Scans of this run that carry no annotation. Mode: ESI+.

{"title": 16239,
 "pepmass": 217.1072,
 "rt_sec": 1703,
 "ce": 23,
 "peaks": [[106.000, 366], [111.095, 312], [135.138, 305], [155.070, 428], [217.107, 1000]]}

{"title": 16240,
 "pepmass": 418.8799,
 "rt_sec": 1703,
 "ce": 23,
 "peaks": [[57.923, 698], [60.032, 774], [164.179, 736], [293.270, 841], [410.453, 1000]]}

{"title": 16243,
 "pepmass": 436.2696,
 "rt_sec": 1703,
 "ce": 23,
 "peaks": [[53.752, 905], [56.826, 901], [59.337, 960], [73.506, 899], [89.759, 964], [124.393, 919], [127.481, 865], [131.440, 903], [199.896, 1000], [384.740, 979]]}

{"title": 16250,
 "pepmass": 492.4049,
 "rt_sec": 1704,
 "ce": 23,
 "peaks": [[88.978, 1000], [111.112, 862], [143.041, 822], [200.847, 945], [216.153, 713], [286.303, 893], [349.413, 854]]}

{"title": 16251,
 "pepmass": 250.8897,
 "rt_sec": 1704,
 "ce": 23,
 "peaks": [[135.080, 1000], [147.025, 603], [156.944, 602]]}

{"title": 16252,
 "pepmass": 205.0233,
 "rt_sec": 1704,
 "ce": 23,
 "peaks": [[88.978, 245], [143.816, 90], [202.065, 162], [205.023, 1000]]}

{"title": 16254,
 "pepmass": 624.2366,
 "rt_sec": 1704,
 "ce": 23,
 "peaks": [[69.932, 885], [87.893, 791], [88.944, 794], [160.921, 1000], [243.849, 985], [244.781, 930], [501.971, 800]]}

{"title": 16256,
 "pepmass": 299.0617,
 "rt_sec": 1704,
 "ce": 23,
 "peaks": [[70.971, 780], [74.052, 706], [101.867, 815], [218.968, 699], [251.295, 730], [278.063, 674], [282.994, 769], [299.062, 1000]]}

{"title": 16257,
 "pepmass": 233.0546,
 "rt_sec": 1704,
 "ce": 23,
 "peaks": [[108.003, 145], [115.031, 146], [196.785, 124], [199.035, 152], [233.055, 1000]]}

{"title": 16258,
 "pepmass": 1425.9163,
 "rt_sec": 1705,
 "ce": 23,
 "peaks": [[262.100, 811], [266.141, 1000], [436.964, 772], [479.859, 906], [545.945, 791], [602.609, 995], [801.399, 970], [961.176, 991], [1098.150, 924]]}

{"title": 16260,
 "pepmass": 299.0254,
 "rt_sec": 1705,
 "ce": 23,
 "peaks": [[53.492, 818], [54.436, 926], [55.277, 856], [67.876, 900], [105.513, 903], [131.632, 857], [131.664, 900], [132.636, 841], [148.445, 993], [229.990, 1000]]}

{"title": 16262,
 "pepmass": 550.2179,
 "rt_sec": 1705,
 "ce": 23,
 "peaks": [[113.919, 861], [122.097, 849], [249.077, 1000], [304.358, 768]]}

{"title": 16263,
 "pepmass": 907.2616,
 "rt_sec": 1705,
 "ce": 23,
 "peaks": [[96.889, 911], [252.144, 847], [479.226, 862], [707.840, 808], [712.847, 852], [816.068, 1000]]}

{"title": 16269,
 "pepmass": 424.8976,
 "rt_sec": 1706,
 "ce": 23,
 "peaks": [[50.958, 997], [68.032, 929], [139.093, 961], [182.830, 1000], [209.891, 854], [336.328, 981]]}

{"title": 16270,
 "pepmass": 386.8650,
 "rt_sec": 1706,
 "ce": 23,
 "peaks": [[165.178, 865], [231.912, 861], [355.069, 1000], [376.354, 889]]}

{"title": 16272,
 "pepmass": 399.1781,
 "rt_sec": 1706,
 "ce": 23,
 "peaks": [[56.100, 29], [68.195, 24], [68.757, 23], [77.511, 29], [79.549, 24], [86.746, 23], [101.669, 25], [103.304, 25], [151.563, 24], [399.178, 1000]]}

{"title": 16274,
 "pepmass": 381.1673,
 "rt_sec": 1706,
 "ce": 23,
 "peaks": [[56.010, 77], [147.118, 99], [180.935, 78], [202.066, 119], [252.816, 86], [252.948, 87], [296.936, 73], [381.167, 1000]]}

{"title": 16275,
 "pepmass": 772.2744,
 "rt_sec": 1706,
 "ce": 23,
 "peaks": [[184.021, 808], [265.932, 701], [340.779, 805], [355.401, 689], [369.123, 1000], [389.414, 919], [393.808, 818], [483.810, 733], [484.214, 891], [529.517, 848]]}

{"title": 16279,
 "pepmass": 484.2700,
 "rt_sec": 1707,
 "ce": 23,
 "peaks": [[89.912, 818], [127.877, 903], [144.824, 776], [329.691, 962], [430.355, 977], [448.757, 979], [484.276, 1000]]}

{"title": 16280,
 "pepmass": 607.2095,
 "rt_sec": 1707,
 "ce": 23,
 "peaks": [[68.027, 879], [122.968, 1000], [128.056, 813], [370.244, 981]]}

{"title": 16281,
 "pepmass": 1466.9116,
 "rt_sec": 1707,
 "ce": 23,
 "peaks": [[240.101, 875], [241.045, 959], [254.704, 911], [285.632, 850], [299.490, 1000]]}

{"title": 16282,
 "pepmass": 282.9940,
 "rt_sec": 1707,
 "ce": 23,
 "peaks": [[108.914, 838], [126.044, 856], [156.040, 904], [282.994, 1000]]}

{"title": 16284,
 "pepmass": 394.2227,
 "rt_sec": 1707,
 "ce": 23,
 "peaks": [[54.058, 699], [75.900, 771], [89.956, 659], [169.982, 747], [263.867, 778], [298.959, 770], [304.155, 809], [347.144, 1000], [381.977, 845]]}

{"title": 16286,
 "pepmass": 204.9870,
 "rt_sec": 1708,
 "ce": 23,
 "peaks": [[47.068, 105], [88.978, 134], [204.987, 1000]]}

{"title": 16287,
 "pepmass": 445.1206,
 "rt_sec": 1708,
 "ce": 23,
 "peaks": [[50.352, 310], [53.268, 402], [54.384, 291], [62.504, 323], [82.767, 324], [87.240, 301], [117.554, 327], [138.221, 303], [145.673, 325], [359.029, 1000]]}

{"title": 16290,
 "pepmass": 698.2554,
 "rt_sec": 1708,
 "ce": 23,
 "peaks": [[93.022, 363], [93.046, 446], [239.095, 908], [295.103, 892], [334.300, 409], [369.123, 1000]]}

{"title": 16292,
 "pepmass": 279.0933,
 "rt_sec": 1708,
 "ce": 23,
 "peaks": [[63.124, 228], [67.617, 218], [71.129, 214], [90.751, 209], [121.826, 240], [143.816, 245], [234.202, 206], [279.093, 1000]]}

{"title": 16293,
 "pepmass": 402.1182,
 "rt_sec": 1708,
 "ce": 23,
 "peaks": [[53.945, 857], [57.804, 778], [76.361, 774], [101.635, 855], [116.259, 700], [126.739, 708], [139.382, 725], [153.972, 722], [158.260, 1000], [194.802, 746]]}

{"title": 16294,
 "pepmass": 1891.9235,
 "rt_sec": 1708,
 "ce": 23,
 "peaks": [[195.438, 749], [447.656, 783], [614.717, 758], [756.516, 732], [913.392, 778], [985.926, 808], [1063.293, 772], [1093.113, 711], [1228.379, 891], [1594.707, 1000]]}

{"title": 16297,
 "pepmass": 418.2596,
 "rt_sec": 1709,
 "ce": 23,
 "peaks": [[62.953, 936], [87.870, 964], [94.105, 1000], [208.063, 890], [304.174, 867], [367.978, 980]]}

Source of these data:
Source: Homo sapiens
Instrument: Thermo Orbitrap Exploris 240
Treatment: HCMV infection (TB40/E-GFP)
Material: cultured fibroblast cells
Time: 72 hours post infection
Strain: HFF-hTERT fibroblasts
Dataset: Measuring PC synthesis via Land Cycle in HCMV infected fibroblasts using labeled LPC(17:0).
